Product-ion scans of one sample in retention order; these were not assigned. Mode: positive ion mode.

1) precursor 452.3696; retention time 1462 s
452.3693;1000,393.3007;40,378.2426;87,350.4137;45,336.8519;35
280.2975;113,262.8602;36,253.0091;40,193.8097;37,137.0178;70
121.9832;37,121.8488;35

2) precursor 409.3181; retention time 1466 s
409.3186;1000,391.3075;37,335.2831;58,334.2778;19,325.2245;23
317.2722;389,316.2691;115,315.2653;85,299.2613;51,298.2597;18
297.2560;23,219.1991;18,218.1963;24,217.1943;18,206.1962;14
205.1831;23,204.1808;42,203.1777;23,192.1806;20,190.1651;12
189.1624;11,136.1195;12,135.1152;20,134.1038;10,133.1001;13
122.1033;18,121.1002;35,95.0848;14

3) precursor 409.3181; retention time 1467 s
392.3181;27,391.3116;738,373.4376;44,353.3459;28,339.1996;44
338.3036;28,335.2826;110,334.2578;28,325.2756;69,318.0319;33
317.2437;1000,316.2657;289,315.2423;210,310.2621;30,299.2335;221
298.2375;81,297.1790;119,289.3260;38,233.1375;35,232.1932;56
231.1849;44,219.2260;88,217.2144;54,206.2196;29,205.2214;79
204.1371;83,203.1742;38,191.1349;46

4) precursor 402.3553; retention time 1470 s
402.3502;295,385.9568;44,385.2138;377,384.3151;1000,367.2775;57
366.3522;217,360.6735;66,357.2757;303,356.3791;40,344.2411;40
343.2150;130,342.2862;102,339.2406;135,329.1009;77,328.2709;359
327.0105;66,318.2022;36,290.3026;42,285.2642;42,284.2908;38
283.2481;384,271.2794;52,255.1701;39,207.2249;40,197.1454;37
171.1416;39,136.9126;147,100.1309;49

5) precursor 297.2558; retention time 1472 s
280.6888;88,279.1697;1000,269.2330;125,265.1873;369,261.1911;129
255.1579;141,251.1519;64,247.2224;128,241.2063;183,233.2543;52
229.2229;122,227.1913;282,215.1456;445,214.1517;142,213.1820;349
203.1989;52,201.0565;171,199.1298;220,189.0151;56,185.0695;521
175.1709;74,173.1495;70,171.1333;256,163.1399;52,145.1437;53
130.9969;76,125.0464;43,121.0592;70

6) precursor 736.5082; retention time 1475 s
719.2749;34,718.4984;111,662.5609;171,644.5654;92,551.5059;31
546.3711;46,480.1958;21,398.2487;71,397.2936;79,186.0070;22
185.0432;108,183.9789;1000

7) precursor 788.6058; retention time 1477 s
771.6516;87,770.4290;120,759.4775;24,758.4922;29,753.3870;23
752.3654;21,745.4772;25,730.4712;25,729.5299;36,728.5145;66
714.4902;38,707.9849;28,696.5857;46,647.4176;47,603.5166;1000
524.4115;20,506.3908;40,504.3250;34,478.3578;34,450.2984;42
425.4148;22,184.8061;45,183.9868;839

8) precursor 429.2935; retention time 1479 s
429.2938;1000,426.1107;24,390.9986;24,379.2040;24,371.3017;75
370.3006;96,367.1015;25,355.7744;23,311.2918;32,256.3092;24
199.2081;20,191.2142;23

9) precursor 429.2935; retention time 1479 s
415.2485;102,413.2757;45,412.4010;104,371.3165;360,370.2690;1000
369.3949;149,356.3061;74,342.1569;130,341.1060;87,320.8576;301
318.9537;205,311.3161;147,268.3362;104,267.2695;45,208.9873;63

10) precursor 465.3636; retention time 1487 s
449.2577;76,448.2052;1000,447.2816;650,422.2978;67,421.2661;95
420.3415;252,419.2336;43,418.3631;34,411.3073;25,407.3153;207
406.2411;77,405.3279;119,402.0736;24,387.3741;25,380.4276;108
379.1729;25,377.3102;78,364.2221;34,335.2307;50,312.3380;107
311.1797;55,293.2857;50,276.0251;24,271.0410;46,221.1395;32
211.0273;38,178.9458;27,125.1005;39

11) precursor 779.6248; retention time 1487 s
763.0734;62,632.1952;68,381.2151;61,337.3166;52,297.9476;47
185.0766;94,184.0717;1000,178.7803;65,168.9616;95,104.1064;101
92.0792;56

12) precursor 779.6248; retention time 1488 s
762.5352;111,761.3517;226,759.4972;75,757.6697;90,743.5747;101
736.5585;107,735.5212;195,721.4194;1000,720.5209;220,719.3474;174
705.6066;139,694.6770;68,683.6503;66,681.6996;127,655.7234;144
638.5742;168,623.3414;78,622.3851;119,597.6731;267,594.6653;128
589.4318;70,586.9666;121,507.1322;92,497.3680;79,393.4258;95
390.3467;81,357.2119;92,184.0759;359

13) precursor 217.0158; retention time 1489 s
199.1020;1000,198.1959;64,189.1071;115,186.0981;33,183.1473;39
176.0376;117,175.1934;332,173.1075;245,171.1566;42,170.1904;39
161.1310;81,159.0844;220,158.0044;358,157.1141;394,156.0909;84
155.0470;159,147.0445;69,143.0853;108,141.1731;50,134.1036;51
133.1382;124,125.1514;34,121.1123;179,119.0680;42,115.1060;147
107.1382;65,102.0909;38,99.0147;80

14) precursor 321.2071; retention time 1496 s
304.0521;146,303.2180;1000,284.7075;56,279.1711;90,277.1634;49
264.2313;284,262.1129;74,261.0436;220,257.9476;41,251.2652;57
249.1367;88,233.1533;57,232.2512;55,223.1563;98,221.1963;81
220.1275;47,219.0748;157,217.1099;39,211.2612;50,195.1582;102
193.1855;68,191.0679;74,189.2069;49,188.0263;41,179.0967;40
164.0289;45,149.1723;84,113.1071;42

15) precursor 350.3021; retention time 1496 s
350.3003;1000,231.0019;38,124.1427;46,112.1509;40,108.9903;41
101.9281;39

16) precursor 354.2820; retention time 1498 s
337.1871;386,336.2335;86,309.2852;26,295.1094;27,294.2412;22
266.9550;30,175.0245;669,103.0376;1000

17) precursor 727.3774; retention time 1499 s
721.8601;32,710.4440;23,709.5104;201,697.5784;20,684.2169;30
670.5353;21,669.5178;277,668.5316;212,667.6036;95,655.6045;37
649.6190;22,633.2191;26,629.4238;113,607.7089;75,586.5436;31
446.3469;25,445.2041;1000,443.2943;36,428.3883;24,415.1784;31
372.2055;23,371.1462;892,366.1849;32,364.1749;32,330.1401;24
327.2650;47,321.1620;27,184.0708;60

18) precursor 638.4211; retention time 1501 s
611.9866;36,597.8984;34,582.2400;1000,581.2391;113,526.1772;370
525.1700;102,394.0848;70,393.0830;82,360.2660;39,349.3052;36
337.0249;67,298.3050;33,189.0110;36,184.0717;543,147.8697;35
146.9804;42,137.9228;36,132.8831;38,109.8791;38,104.1063;38

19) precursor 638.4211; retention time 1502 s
621.3777;49,620.4304;127,593.4739;35,583.2457;95,582.2467;1000
581.3555;141,580.5516;44,578.4147;28,575.5225;37,562.3371;21
525.9464;36,524.7129;24,497.3519;34,453.3707;24,356.3041;122
355.2688;101,183.9613;62

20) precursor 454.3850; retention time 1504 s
437.3599;110,436.3248;467,409.3155;84,397.2311;51,396.1966;129
395.2468;1000,394.1302;84,391.2423;59,356.2682;31,355.2461;38
353.2230;68,339.2310;176,325.2932;169,313.3121;52,312.1565;32
311.1531;169,298.2420;36,297.1736;204,294.2673;43,293.1880;199
283.1084;254,275.1988;86,269.1598;147,255.1671;143,241.1371;127
227.0771;52,181.1203;42,157.0563;43

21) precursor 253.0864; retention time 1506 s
236.1555;405,235.1501;1000,225.0475;22,217.0451;50,210.9683;207
210.2068;25,207.2026;31,197.1261;24,196.1210;647,195.0843;85
193.0797;93,179.0986;36,178.1768;141,156.1282;29,155.1193;22
154.1603;38,142.0937;29,140.0676;26,139.0899;49,138.0627;275
125.1182;23,124.1107;24,98.0071;40

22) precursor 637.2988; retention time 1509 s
581.3188;22,581.2361;1000,525.1747;650,469.1140;116,393.0829;326
355.2451;22,353.1846;103,337.0206;223,295.1070;21,239.0452;36
184.0711;51,165.0302;25,147.1155;48

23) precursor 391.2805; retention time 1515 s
374.3345;44,373.2958;168,363.1404;35,346.2346;41,335.1409;30
330.9291;23,328.1643;25,321.1652;21,279.0964;1000,265.2066;22
261.0962;245,251.0865;35,221.2260;21,166.9700;159,148.9389;880
113.0904;296

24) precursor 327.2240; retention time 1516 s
310.1734;271,309.1225;346,299.3634;38,295.3355;55,291.0963;51
282.1399;52,281.1828;103,269.1540;69,268.0518;41,267.2237;260
263.2136;32,261.3052;23,255.2177;26,253.1900;163,250.9910;1000
235.2205;43,227.0950;40,225.2818;21,213.1643;35,211.1326;20
197.2436;24,175.1033;160,169.1962;21,137.1562;34,123.0517;40

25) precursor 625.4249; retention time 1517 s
609.6812;73,608.3909;359,607.3113;530,580.4715;75,568.4972;67
567.3488;946,565.2812;117,564.3231;67,562.5232;116,549.4224;297
437.2747;1000,369.2243;52,339.3094;65,321.2390;53,295.1411;71
245.1031;50,221.0325;66

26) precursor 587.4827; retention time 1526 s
341.2509;288,323.2408;1000,305.2302;339

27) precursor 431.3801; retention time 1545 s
361.0219;48,320.9148;23,312.2955;1000,311.2917;323,246.7181;20
210.9488;89,208.9516;187,98.9835;594

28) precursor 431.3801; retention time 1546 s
413.1924;40,386.1242;70,342.9504;35,320.8948;156,318.8091;75
312.2202;405,311.2233;227,244.0567;1000,237.1033;30,228.1076;189
227.1573;30,226.1472;79,209.0976;111,208.2191;41,198.0774;48
193.1657;23,191.0609;64,181.0429;33,173.0222;220,163.1161;81
149.0728;32,147.0565;33,131.0711;53,109.0660;21,107.0589;28
95.0121;25

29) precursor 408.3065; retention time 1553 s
406.2468;22,391.2321;45,390.2333;70,363.2013;1000,362.2684;121
345.2728;26,294.2480;22,266.1764;89,250.1415;159,249.2072;39
222.1313;49,221.1319;156,220.1856;21

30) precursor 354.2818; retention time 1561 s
337.1932;331,336.2680;56,266.9886;29,175.0342;650,103.0443;1000

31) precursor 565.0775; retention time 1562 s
547.3602;159,505.2790;123,470.1296;64,433.3062;53,371.0519;189
329.0062;176,323.8535;62,310.9954;104,268.9472;70,238.8647;58
206.2298;71,195.0347;1000,185.0738;66,184.0718;754,176.9850;62
116.9671;124,104.1062;172,94.0555;64

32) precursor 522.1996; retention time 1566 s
504.3366;52,463.3055;74,462.3014;263,282.1384;22,220.9438;25
191.0324;25,184.0718;1000,163.0131;42,149.8565;24,124.9980;47
104.1063;255,92.9862;23

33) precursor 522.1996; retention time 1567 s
505.3069;27,504.2798;210,477.2253;58,463.3127;26,462.4489;77
461.2275;25,459.2945;92,445.0801;1000,371.1218;34,184.0272;72

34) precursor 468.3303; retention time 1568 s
468.3319;239,450.3209;288,394.2949;158,393.2925;43,392.2908;21
314.3302;468,313.3267;134,312.3233;190,296.3200;1000,295.3165;381
294.3133;584

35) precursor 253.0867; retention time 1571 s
236.2068;396,235.1786;1000,217.1879;58,211.0288;281,210.1949;38
207.2141;38,196.1357;673,195.0753;117,194.1151;44,193.1400;54
178.1830;184,156.1346;38,154.1577;21,139.1122;38,138.0614;277

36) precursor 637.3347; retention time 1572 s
637.3371;592,581.2796;770,581.2095;76,525.2177;237,525.1547;53
469.1536;20,393.0828;43,353.1847;1000,337.0214;26,297.1225;138
241.0604;80,239.0806;23,229.0966;26,184.0720;22,165.0297;188

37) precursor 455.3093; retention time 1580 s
455.3094;1000,433.2603;6,412.9258;6,377.2249;5,363.9806;6
314.2675;6,293.2815;9,288.0265;5,264.1660;7,246.3082;7
195.0822;7,161.9200;6,142.8658;7,123.1170;7,94.8767;6

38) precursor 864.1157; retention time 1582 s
846.3615;1000,845.4919;882,835.0076;137,821.5642;208,820.3746;442
807.7087;295,805.5079;754,804.6151;889,803.6573;792,802.9047;234
789.9891;215,782.6096;221,777.6249;743,776.6440;470,775.7654;264
761.5055;474,760.6924;478,723.4062;255,681.9407;169,680.1074;215
679.4994;913,678.7509;444,580.4125;142,534.2805;150,533.4486;338
532.4213;247,208.0029;140,184.0061;141

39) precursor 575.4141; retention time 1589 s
558.2161;57,557.1795;62,517.2503;1000,515.2777;84,501.2990;22
499.3229;238,493.2781;27,489.8337;24,388.1733;25,387.2239;984
319.1414;20

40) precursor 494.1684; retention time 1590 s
477.4380;541,476.4389;1000,475.3976;343,463.8725;92,457.9780;96
452.1663;134,451.3301;240,449.3234;582,441.2246;72,436.2944;107
435.2382;113,434.3511;246,433.2978;76,431.2498;232,423.4652;199
420.4504;78,419.8312;54,413.2796;90,412.4044;52,406.3670;63
395.3818;48,392.3521;50,353.2368;348,340.2838;56,307.2485;87
263.2215;57,184.9841;57,184.0067;207

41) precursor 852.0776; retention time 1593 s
835.7037;53,834.8052;1000,833.6266;65,822.7212;25,807.5233;30
802.4919;27,793.7048;80,792.6034;173,791.5924;80,780.4664;41
776.3815;25,767.3052;70,765.4395;28,763.4880;28,746.5299;39
689.4612;29,668.3461;33,667.5872;279,649.4394;35,614.2432;28
578.5243;24,544.2822;35,526.3535;38,522.3124;36,496.3686;42
480.4583;26,384.4070;32,184.0265;40

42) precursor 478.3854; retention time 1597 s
461.3587;409,460.2992;1000,450.0949;73,436.3560;51,435.2893;230
433.2699;604,420.2407;183,419.3473;453,418.3368;235,417.4527;74
415.2231;215,404.3618;267,397.2968;87,394.0767;92,393.1752;177
390.2957;108,384.3021;73,375.2553;51,363.1439;74,348.2643;80
347.3082;90,337.1122;58,325.2033;51,295.3087;59,289.2344;66
284.3017;115,169.1251;57,157.1158;52

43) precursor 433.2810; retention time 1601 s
419.3572;35,418.2052;216,417.3090;92,416.2681;302,415.2916;281
388.2591;60,378.1753;97,377.2142;1000,376.3114;72,375.2929;60
373.2243;59,359.2439;35,349.2805;52,341.2755;412,323.0981;228
320.9960;136,313.2596;44,259.1454;47,258.1729;456,256.1483;35
243.1411;75,239.1660;59,232.0878;47,231.1248;850,217.0329;61
216.0831;781,203.1020;93,188.1185;34

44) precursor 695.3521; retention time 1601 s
685.7890;72,678.8940;134,677.5526;388,676.7056;102,659.1818;99
651.4485;114,650.3672;55,637.3367;142,635.3042;184,634.5248;74
621.5296;132,597.5644;358,575.5992;121,574.2892;52,571.5128;206
555.4696;73,554.4453;718,553.5126;157,551.5142;54,534.2441;58
501.3093;56,423.3536;57,422.3472;54,421.3667;51,387.1906;1000
365.1466;51,321.2827;52,183.9679;229

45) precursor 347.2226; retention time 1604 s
331.3934;100,330.2961;421,329.1960;1000,327.2166;69,319.3383;90
312.2993;42,311.1475;93,305.0589;179,302.1305;47,301.2834;76
292.1208;76,291.3148;50,290.2794;371,289.2752;101,287.2096;217
286.1604;79,275.2177;65,263.2043;46,247.1526;97,235.1752;346
221.1343;104,206.0741;87,185.2317;41,178.2186;127,138.0802;228
121.0896;44,111.1253;104,97.0792;53

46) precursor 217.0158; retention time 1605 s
200.1708;374,199.1450;1000,188.9970;32,187.0347;50,185.0647;47
182.0615;33,176.0520;150,173.0980;448,172.1582;30,171.2025;22
161.0441;71,158.9527;236,157.9655;580,157.1344;597,155.0717;74
143.0890;93,135.1326;64,129.1737;33,121.1505;23,117.0835;32
115.0759;33,111.9891;42

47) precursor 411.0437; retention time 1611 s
394.2229;46,393.1819;326,369.1981;35,353.2408;34,352.1428;30
351.2298;59,339.3624;58,287.1269;24,216.9615;1000

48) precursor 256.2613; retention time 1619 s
240.0396;80,239.1657;950,238.1848;931,229.0936;61,221.1665;1000
220.1308;170,216.0352;28,214.2373;151,213.2584;157,204.0950;28
203.1986;306,197.1619;90,196.1491;297,195.0313;31,170.1097;47
169.1134;28,163.1768;58,161.0894;63,158.1899;48,157.0441;50
142.0485;42,140.0836;39,138.1380;67,129.0376;47,125.0835;60
124.1071;33,118.9114;87,111.1320;124

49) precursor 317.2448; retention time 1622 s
299.2584;63,285.1508;1000,275.1389;50,267.1238;374,261.1422;34
257.0868;185,247.2466;31,243.1178;63,235.1006;79,233.1953;37
221.0700;73,215.0705;31,209.1306;33,207.1513;54,203.1609;79
201.0748;111,195.0561;45,193.1168;33,189.1220;95,187.0429;73
181.0942;36,175.1405;64,163.2077;37,161.1248;73,149.0475;62
147.1035;33,135.0209;69,121.1201;47

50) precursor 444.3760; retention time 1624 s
429.2470;101,427.2440;152,426.3021;189,413.4348;22,412.1606;22
402.2886;22,401.0274;64,399.3055;109,398.1960;39,387.1172;24
386.2437;57,385.1891;64,384.2737;137,383.3685;31,381.1958;173
370.1976;24,347.0984;30,339.1910;53,315.2795;23,312.1096;67
311.2234;1000,286.1230;26,281.0645;31,257.0004;45,227.1563;25
221.0286;29,166.0806;22,154.1852;28

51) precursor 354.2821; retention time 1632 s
337.2602;371,336.4020;75,175.0116;654,103.0349;1000

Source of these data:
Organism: Mus musculus
Study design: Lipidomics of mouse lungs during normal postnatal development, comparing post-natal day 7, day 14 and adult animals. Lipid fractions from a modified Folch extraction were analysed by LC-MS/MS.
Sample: method: LC-MS/MS lipidomics, HSS T3 column, Velos Orbitrap, positive mode; material: lung; strain: C57BL/6J
Data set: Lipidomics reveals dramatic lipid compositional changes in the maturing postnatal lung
